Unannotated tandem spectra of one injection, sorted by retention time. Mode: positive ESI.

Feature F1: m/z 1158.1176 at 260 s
88.938:10 105.034:10 118.977:10 150.979:12 236.151:9 237.110:100 238.109:14 238.129:13 239.078:14 239.167:10 393.321:12 653.882:14 712.715:14 746.643:10 803.168:9 826.620:11 866.095:10 936.993:9

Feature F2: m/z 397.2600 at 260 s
101.006:53 121.073:100 134.939:47 142.068:47 165.110:42 169.962:53 191.033:59 198.936:61 231.153:53 232.162:48 241.237:46 250.934:39 253.010:53 260.170:50 262.880:43 331.181:69 335.196:38 339.165:58

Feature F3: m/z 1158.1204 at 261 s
235.091:16 237.112:100 237.151:20 238.117:21 241.064:20 241.184:22 255.115:20 288.122:15 289.150:18 426.835:18 457.065:18 526.986:23 594.168:16 740.786:16 937.261:19 951.592:16 997.850:16 1115.988:18

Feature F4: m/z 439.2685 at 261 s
121.077:38 139.118:15 166.956:14 207.920:16 222.099:21 231.147:100 232.150:31 245.168:63 246.158:18 247.090:17 307.027:14 313.205:14 322.957:23 331.214:16 378.879:16 398.191:15 411.187:20 423.230:14

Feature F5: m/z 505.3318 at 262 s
48.910:18 106.044:19 161.025:18 176.988:18 210.113:17 215.966:16 225.146:16 330.038:14 362.787:15 369.933:21 403.211:16 428.860:16 431.970:15 443.420:19 464.177:20 477.248:17 481.824:18 505.330:100

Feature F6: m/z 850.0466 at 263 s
329.250:22 366.892:19 397.084:23 432.951:20 461.001:22 520.323:18 574.992:19 587.554:17 588.582:18 593.048:25 599.029:16 618.737:17 651.889:16 675.712:16 675.966:19 808.008:100 808.343:19 809.016:17

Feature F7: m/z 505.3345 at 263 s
163.940:7 199.116:7 207.109:8 254.856:7 280.188:7 305.850:7 310.027:9 321.214:9 325.232:7 334.115:7 406.302:10 413.252:12 417.877:9 432.301:7 443.810:7 482.348:7 498.484:7 505.336:100

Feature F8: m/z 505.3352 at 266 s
104.051:5 167.036:5 169.095:5 207.026:5 231.159:6 249.904:4 310.903:5 313.217:5 323.222:4 329.210:4 339.825:6 371.236:10 393.333:4 394.862:6 426.971:7 430.102:6 443.139:5 505.335:100

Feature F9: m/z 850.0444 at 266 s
205.014:20 238.967:18 256.970:16 299.930:23 301.210:16 371.957:17 426.333:24 431.941:16 523.957:18 563.956:24 563.984:15 626.748:16 675.977:16 802.846:17 803.551:16 807.997:100 808.975:17 809.018:18

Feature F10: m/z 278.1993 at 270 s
95.092:19 97.029:18 106.064:17 111.069:100 112.112:22 122.093:20 136.078:32 137.082:28 138.095:17 150.097:26 151.098:27 152.106:30 164.103:30 170.100:17 235.137:21 241.107:25 263.180:20 267.148:43

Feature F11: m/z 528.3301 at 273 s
102.127:25 130.123:27 143.071:26 154.095:32 176.863:28 187.116:26 203.087:25 223.084:32 234.966:25 243.074:34 259.054:26 315.892:32 329.008:29 344.722:32 368.090:26 370.239:25 425.253:30 528.335:100

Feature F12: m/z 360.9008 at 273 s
98.055:18 121.101:16 142.949:19 144.948:23 155.023:15 162.004:17 169.959:26 170.968:100 171.967:39 172.965:75 201.060:15 249.881:55 250.884:20 251.885:98 253.880:50 301.867:15 318.885:17 359.214:15

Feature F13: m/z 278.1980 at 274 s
103.054:11 104.059:10 111.069:100 118.886:10 136.077:16 137.082:20 140.109:11 150.092:18 152.105:18 158.099:10 199.221:10 209.125:16 245.937:11 263.181:10 267.154:27 268.146:16 271.138:14 276.179:14

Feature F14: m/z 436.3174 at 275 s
91.056:11 97.101:15 102.055:52 114.109:13 118.028:14 120.078:16 134.105:12 152.098:12 194.897:13 198.173:12 228.197:22 241.226:13 241.271:11 245.921:13 285.222:23 332.062:11 333.056:11 436.314:100

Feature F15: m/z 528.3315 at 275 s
60.071:20 100.112:20 130.120:18 135.080:18 143.077:24 173.101:21 191.107:21 203.129:20 316.942:21 318.899:18 334.941:19 391.168:22 410.348:18 416.840:18 450.869:18 452.891:23 525.287:20 528.335:100

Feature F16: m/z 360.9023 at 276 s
91.042:5 142.952:5 144.943:5 169.960:17 170.969:100 171.964:10 172.967:95 173.971:9 194.950:5 201.069:7 249.886:23 251.884:86 252.884:6 253.881:24 275.871:6 278.973:5 299.863:13 301.865:17

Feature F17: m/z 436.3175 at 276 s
81.968:11 101.076:9 102.058:31 102.076:15 103.060:9 115.131:10 136.084:12 151.103:10 196.105:11 196.171:19 202.109:9 208.118:10 251.120:11 256.944:14 272.115:11 285.213:11 347.985:10 436.316:100

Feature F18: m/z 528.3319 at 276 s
109.892:8 130.118:7 131.085:7 135.094:6 143.069:25 144.070:6 173.090:9 187.105:7 205.108:7 233.116:7 285.887:8 289.922:6 304.695:7 319.073:7 334.948:7 432.851:7 482.393:7 528.336:100

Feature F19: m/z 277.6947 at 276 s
103.053:22 108.082:14 111.068:100 121.085:17 134.099:17 136.077:19 137.084:25 151.104:14 152.110:20 164.104:18 184.209:13 196.168:21 202.086:22 253.136:30 263.173:18 267.151:55 268.155:21 276.181:28

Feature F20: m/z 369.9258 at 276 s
55.910:30 111.068:83 140.108:40 151.098:49 152.111:30 168.179:38 178.144:61 241.232:42 267.148:100 268.150:52 285.708:28 291.204:91 305.224:45 306.228:37 311.141:41 344.721:56 352.735:47 353.240:54

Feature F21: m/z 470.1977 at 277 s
57.027:15 97.035:17 167.079:13 194.181:21 216.045:14 231.101:15 232.125:15 237.161:19 242.097:13 244.098:19 250.187:15 257.100:30 258.116:14 259.121:100 260.118:22 279.222:14 402.887:15 419.746:14

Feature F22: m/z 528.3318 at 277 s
102.128:15 114.974:16 120.954:19 130.127:16 135.084:14 143.072:31 164.073:15 191.106:19 202.104:17 202.149:19 301.895:14 355.822:14 365.221:16 370.241:16 435.871:17 508.864:15 509.246:17 528.327:100

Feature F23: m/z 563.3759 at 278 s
149.094:8 250.175:15 255.908:6 266.146:6 273.157:7 281.175:7 296.185:6 298.728:8 299.114:8 302.161:7 318.914:6 320.754:8 336.914:6 368.262:6 389.262:6 400.060:7 427.333:6 563.377:100

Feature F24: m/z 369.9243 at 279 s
111.070:100 152.108:29 164.111:51 174.142:30 177.136:59 242.230:34 263.177:40 267.145:48 269.150:28 276.238:33 277.186:51 291.206:37 320.239:31 330.729:26 337.214:49 344.714:38 345.221:39 352.743:42

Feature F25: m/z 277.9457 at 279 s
92.965:14 103.050:14 111.067:100 122.062:12 136.075:34 137.083:43 149.082:13 150.092:17 152.103:12 154.121:15 196.173:15 253.127:28 253.209:12 263.174:20 264.143:14 267.148:96 268.156:27 271.150:14

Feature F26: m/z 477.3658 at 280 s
71.912:23 119.049:21 129.966:24 132.999:24 212.993:24 214.914:21 217.208:26 249.156:19 250.178:100 272.079:17 315.055:26 316.204:28 341.232:19 352.941:38 388.081:30 418.814:18 434.874:23 475.264:20

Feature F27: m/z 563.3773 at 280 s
123.113:3 135.013:3 186.088:2 186.988:2 219.054:3 259.836:2 273.196:2 335.134:2 373.201:2 429.285:3 431.651:3 460.095:2 499.212:2 513.932:2 517.851:2 545.346:2 561.692:3 563.375:100

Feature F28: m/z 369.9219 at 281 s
111.066:75 141.090:42 149.119:59 152.105:78 164.069:70 177.139:62 267.149:41 277.196:77 291.215:100 305.220:59 311.139:68 328.714:41 334.271:40 337.206:39 337.718:39 344.722:83 345.231:75 352.748:58

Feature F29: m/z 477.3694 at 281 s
67.996:19 102.905:22 136.848:18 155.088:22 159.079:25 172.944:24 174.129:22 183.012:17 250.176:100 251.182:22 275.887:19 320.326:24 326.914:18 327.079:23 331.859:19 379.065:25 407.177:18 475.279:22

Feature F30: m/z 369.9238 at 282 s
107.023:33 111.069:34 160.965:33 177.140:36 196.172:37 241.236:46 267.153:54 277.195:100 283.182:37 285.155:72 291.209:73 305.208:59 331.241:39 336.732:57 344.717:49 352.741:82 353.241:68 360.243:34

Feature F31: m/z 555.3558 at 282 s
110.065:19 152.066:21 164.065:19 190.087:21 193.123:23 196.171:21 292.820:19 319.240:21 337.843:18 347.242:22 404.259:21 431.229:19 437.164:18 502.419:21 505.435:20 533.296:26 552.360:22 555.350:100

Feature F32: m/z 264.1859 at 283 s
97.052:42 97.086:22 99.106:12 110.065:36 111.066:100 125.018:32 135.075:21 137.058:12 140.108:31 154.125:24 163.121:12 184.158:21 187.901:21 220.181:28 232.107:27 248.020:31 248.133:28

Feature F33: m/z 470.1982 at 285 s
99.954:11 103.058:14 130.067:11 143.066:10 147.135:12 163.144:12 168.079:11 208.107:11 257.110:11 258.123:11 259.120:100 260.127:23 273.877:12 349.863:12 351.145:11 369.126:15 396.854:14 409.929:11

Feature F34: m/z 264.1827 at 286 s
96.083:12 97.056:20 98.097:18 103.053:29 109.065:11 111.069:100 112.113:21 123.070:20 124.076:15 134.115:12 136.076:36 137.084:25 152.108:31 189.769:12 211.077:11 218.227:12 249.161:13 250.868:11

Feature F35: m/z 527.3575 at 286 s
98.098:26 137.137:29 150.932:21 151.123:23 164.073:38 169.180:22 186.999:20 194.967:22 196.173:44 213.921:21 226.202:42 280.911:23 334.257:23 390.281:38 391.278:24 392.264:21 401.383:25 527.355:100

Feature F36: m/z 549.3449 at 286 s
53.956:25 120.941:30 136.983:24 153.089:22 158.104:24 229.132:38 284.996:23 286.800:23 313.206:24 320.847:27 338.883:26 357.221:100 358.213:27 374.876:21 391.047:43 396.838:25 454.936:21 532.341:23

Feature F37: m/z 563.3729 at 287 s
91.054:49 111.080:41 161.094:41 174.085:43 187.948:34 189.052:53 220.937:52 238.921:40 263.093:32 311.132:33 312.816:32 373.898:33 396.842:39 469.850:39 498.462:33 560.339:39 561.359:100 563.374:88

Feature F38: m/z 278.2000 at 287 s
103.053:30 110.013:17 111.068:100 138.097:24 150.093:25 151.104:20 152.106:43 164.107:17 165.911:18 167.077:17 181.086:18 209.126:17 240.105:25 253.123:40 254.170:18 267.151:62 268.155:36 276.185:29

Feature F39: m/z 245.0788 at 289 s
102.000:48 104.862:37 112.923:44 115.972:45 117.959:44 127.948:49 132.080:86 144.077:100 146.101:61 148.087:42 155.016:34 158.099:58 166.992:51 172.076:51 186.094:39 195.924:64 200.106:37 231.104:53

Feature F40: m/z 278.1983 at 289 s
99.100:27 111.068:100 112.115:24 121.088:25 136.072:37 149.082:49 151.093:24 152.109:44 166.162:24 167.098:24 168.178:28 223.091:25 224.108:28 230.793:25 239.913:26 267.151:85 269.165:27 276.188:31

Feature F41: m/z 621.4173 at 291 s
93.050:20 120.085:21 234.000:28 297.976:18 308.840:15 320.141:21 321.214:15 339.162:22 353.102:23 404.259:17 436.877:17 438.806:18 453.930:17 495.401:20 517.404:15 564.777:17 594.508:19 621.418:100

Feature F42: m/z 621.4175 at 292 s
117.090:8 179.059:6 186.051:5 192.068:8 223.064:5 250.188:6 303.165:5 308.893:5 323.093:6 325.135:6 331.211:6 339.286:7 341.251:6 344.807:6 410.167:6 462.892:5 467.187:6 621.417:100

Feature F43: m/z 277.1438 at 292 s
103.054:41 111.068:100 111.099:40 112.096:38 116.857:34 122.098:34 133.940:38 154.124:30 199.225:30 206.096:31 222.096:30 238.110:38 241.229:40 253.133:38 267.148:84 267.222:30 268.105:34 271.141:29

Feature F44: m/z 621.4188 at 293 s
158.966:3 323.147:2 329.193:3 358.105:2 389.396:3 391.956:3 393.447:3 395.847:2 471.020:3 476.956:2 479.045:3 492.918:3 494.590:3 527.023:3 542.241:3 582.384:3 590.583:2 621.419:100

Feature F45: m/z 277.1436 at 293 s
90.011:33 104.059:28 111.065:100 122.058:31 131.017:43 134.953:28 136.074:26 152.111:62 192.079:29 206.917:26 208.960:28 216.941:33 220.116:39 241.163:26 244.105:28 261.256:31 267.151:54 269.090:30

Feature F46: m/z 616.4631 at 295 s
133.084:100 170.870:70 217.193:62 250.937:66 255.317:70 290.923:78 313.207:84 370.247:76 380.982:72 388.807:60 392.824:50 410.977:70 415.992:70 443.043:54 467.808:54 497.165:72 514.149:44 599.273:50

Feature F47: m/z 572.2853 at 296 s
100.082:30 143.071:100 144.073:26 146.082:25 147.087:25 152.966:24 173.099:47 185.169:26 191.107:23 259.131:30 273.176:25 285.181:24 293.158:28 379.026:35 390.281:26 486.896:32 496.232:23 572.278:38

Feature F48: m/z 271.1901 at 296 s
104.060:73 108.081:9 111.069:100 120.081:7 123.068:15 136.076:13 137.084:43 138.091:29 140.105:6 150.090:8 151.097:15 152.106:19 195.113:10 209.128:8 235.143:7 249.161:8 262.172:6 263.177:35

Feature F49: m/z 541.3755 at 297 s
138.092:6 150.092:5 152.106:7 164.071:17 168.176:15 178.086:5 182.155:5 196.170:16 197.173:5 197.206:5 225.196:23 227.212:5 333.254:16 347.270:11 390.276:9 391.272:6 404.290:10 541.373:100

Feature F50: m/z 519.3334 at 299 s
78.986:4 119.060:4 121.076:38 122.075:8 204.112:4 231.149:100 232.152:15 233.162:5 318.370:4 409.257:6 519.327:6

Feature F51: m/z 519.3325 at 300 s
119.060:4 121.076:42 122.082:6 231.149:100 232.153:14 409.255:6 519.334:8

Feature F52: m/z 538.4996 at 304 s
157.020:75 168.173:89 178.083:71 190.082:75 212.067:66 229.929:80 236.955:77 263.177:68 277.191:69 334.257:65 348.985:100 357.754:72 381.141:66 388.139:80 391.259:63 394.300:80 424.470:71 446.548:72

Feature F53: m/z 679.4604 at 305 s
216.124:19 226.951:16 308.980:19 315.109:21 317.022:19 375.026:20 380.915:25 403.291:18 421.232:19 443.298:20 446.089:21 468.858:28 532.804:17 544.300:18 556.144:24 598.873:18 673.349:16 679.462:100

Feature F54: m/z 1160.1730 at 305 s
122.908:16 189.972:15 237.011:20 237.161:15 239.162:100 241.067:16 241.122:17 242.153:16 283.127:16 427.102:13 584.268:14 696.827:19 698.683:16 719.986:15 903.347:17 944.008:22 945.013:13 1135.661:15

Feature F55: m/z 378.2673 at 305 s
65.926:37 111.064:27 127.011:28 137.081:27 143.097:25 145.018:26 161.040:28 169.880:25 173.966:32 196.167:31 284.186:25 334.125:28 344.888:26 350.254:25 365.213:30 365.278:28 370.756:36 378.267:100

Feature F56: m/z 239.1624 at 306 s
46.989:19 101.952:27 116.056:7 117.057:16 144.077:10 149.021:31 150.112:19 152.096:24 156.080:26 156.907:32 170.091:21 171.103:100 181.129:24 184.114:35 206.945:21 223.136:32

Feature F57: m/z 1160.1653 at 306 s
236.852:13 237.115:20 239.163:100 240.196:17 243.123:15 250.175:19 315.097:16 399.168:20 422.295:19 477.195:15 499.916:22 528.353:15 530.542:21 598.347:23 626.011:19 938.480:17 943.992:27 1046.758:16

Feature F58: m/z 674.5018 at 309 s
117.092:70 133.983:68 221.026:92 256.890:93 289.861:60 302.815:68 309.225:92 392.816:62 413.038:85 428.189:100 456.384:65 521.954:92 523.820:72 574.000:82 575.326:75 588.539:78 604.341:80 659.068:73

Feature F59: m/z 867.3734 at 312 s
67.901:6 192.190:7 259.070:6 273.337:6 318.704:6 327.105:6 437.190:9 438.180:6 439.197:6 453.169:100 453.989:6 454.167:21 455.160:20 471.845:6 513.075:6 550.092:7 575.001:6 656.638:7

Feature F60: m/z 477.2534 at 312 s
121.081:30 149.067:33 185.083:34 191.063:35 231.153:100 242.980:34 253.903:28 255.157:27 287.177:27 297.206:33 301.901:40 316.930:36 345.066:30 357.009:34 390.260:33 402.096:32 424.740:36 475.320:31

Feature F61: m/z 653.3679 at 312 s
146.970:8 186.053:9 225.137:10 241.175:12 260.893:9 263.067:13 280.891:8 331.127:8 365.376:10 380.081:9 398.215:12 437.195:100 438.189:30 439.194:12 572.946:9 611.943:11 631.035:8 651.284:9

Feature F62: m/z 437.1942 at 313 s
126.095:7 130.045:8 140.141:6 143.095:6 156.905:6 159.024:8 203.030:6 215.014:8 259.089:7 290.998:6 299.031:8 302.964:6 303.124:7 331.221:7 341.327:6 379.317:8 381.347:8 437.192:100

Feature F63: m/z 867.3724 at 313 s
147.004:8 239.170:9 267.007:7 295.189:8 304.692:8 328.918:9 356.960:8 437.192:15 438.305:8 453.167:100 453.226:8 453.909:7 454.173:40 455.165:24 492.816:9 547.057:9 760.235:9 865.357:8

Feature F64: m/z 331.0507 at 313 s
131.051:39 134.059:38 147.043:39 171.010:39 174.818:38 174.989:39 176.041:42 178.020:38 184.009:44 184.985:39 188.978:39 198.964:39 204.980:41 212.990:100 214.988:61 216.984:61 227.290:41 260.992:40

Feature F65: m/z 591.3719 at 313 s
139.069:31 151.086:40 155.068:34 183.980:29 219.013:44 222.980:36 259.115:34 278.189:73 295.195:29 331.008:29 337.097:45 341.239:29 359.243:29 363.875:39 411.724:28 413.163:29 466.078:36 591.377:100

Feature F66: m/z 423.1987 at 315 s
98.962:27 148.084:19 155.041:21 179.920:25 196.172:19 227.032:26 231.970:22 232.140:21 271.885:24 313.189:35 323.236:21 337.196:18 345.103:28 359.145:21 368.789:25 397.115:19 417.104:23 423.198:100

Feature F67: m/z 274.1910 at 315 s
101.082:29 110.992:36 111.068:88 118.065:31 137.086:55 138.097:37 150.092:100 168.051:36 178.907:35 184.115:34 198.168:33 198.944:31 225.209:32 239.115:32 253.128:73 254.140:32 263.177:29 272.184:42

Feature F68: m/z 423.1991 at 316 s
76.065:26 80.897:16 97.068:25 115.959:18 121.079:23 173.012:16 174.992:19 191.156:19 231.150:16 247.146:17 298.976:22 310.921:18 366.031:19 367.117:27 372.295:23 373.732:18 380.228:18 423.197:100

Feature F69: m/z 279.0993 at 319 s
111.069:100 136.073:57 140.063:50 150.103:57 153.000:52 153.967:47 178.905:70 194.906:49 197.076:47 222.992:60 234.185:50 241.042:48 247.124:50 259.788:50 267.164:63 269.805:47 271.140:49 277.192:71

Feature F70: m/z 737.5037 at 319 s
219.054:13 273.179:12 295.175:10 302.770:9 335.035:10 354.164:9 387.211:12 392.985:18 505.968:14 569.730:12 570.961:12 574.996:15 575.860:11 599.262:14 644.313:11 713.725:11 733.744:11 737.502:100

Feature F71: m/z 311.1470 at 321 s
98.097:19 111.068:100 136.075:24 137.083:64 143.018:64 144.014:31 150.095:20 152.107:33 200.975:22 201.970:22 202.978:27 214.995:30 216.991:48 217.997:28 263.178:48 277.188:45 291.206:71 305.221:63

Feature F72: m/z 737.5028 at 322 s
140.080:4 148.902:4 258.043:4 291.225:4 318.743:4 357.145:4 368.908:3 394.854:4 413.151:3 416.991:4 438.197:4 454.715:3 526.904:4 564.687:4 632.016:4 642.955:4 644.733:3 737.499:100

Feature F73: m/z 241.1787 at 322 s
101.955:41 142.061:43 145.152:47 149.016:51 160.052:34 162.976:45 169.170:23 171.104:100 185.118:27 196.122:12 212.130:45 223.117:41 226.142:30

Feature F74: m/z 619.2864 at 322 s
151.100:54 152.106:44 196.172:51 197.179:30 197.205:31 216.007:27 221.029:31 225.201:54 247.040:28 271.150:30 301.113:29 332.246:60 358.146:29 364.179:29 390.274:56 405.302:27 523.379:29 619.278:100

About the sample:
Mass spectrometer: maXis
Preparation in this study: Stock compounds (10 mM DMSO) pooled per row into methanol, diluted to 10 µM; Kinetex C18 column, 7 min water-acetonitrile gradient with 0.1% formic acid; Bruker maXis qTOF, positive ESI, data-dependent MS/MS.
Extract: methanol
Run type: standard
Dose: 10 µM
Dataset: NIH Pharmacologically Active Library
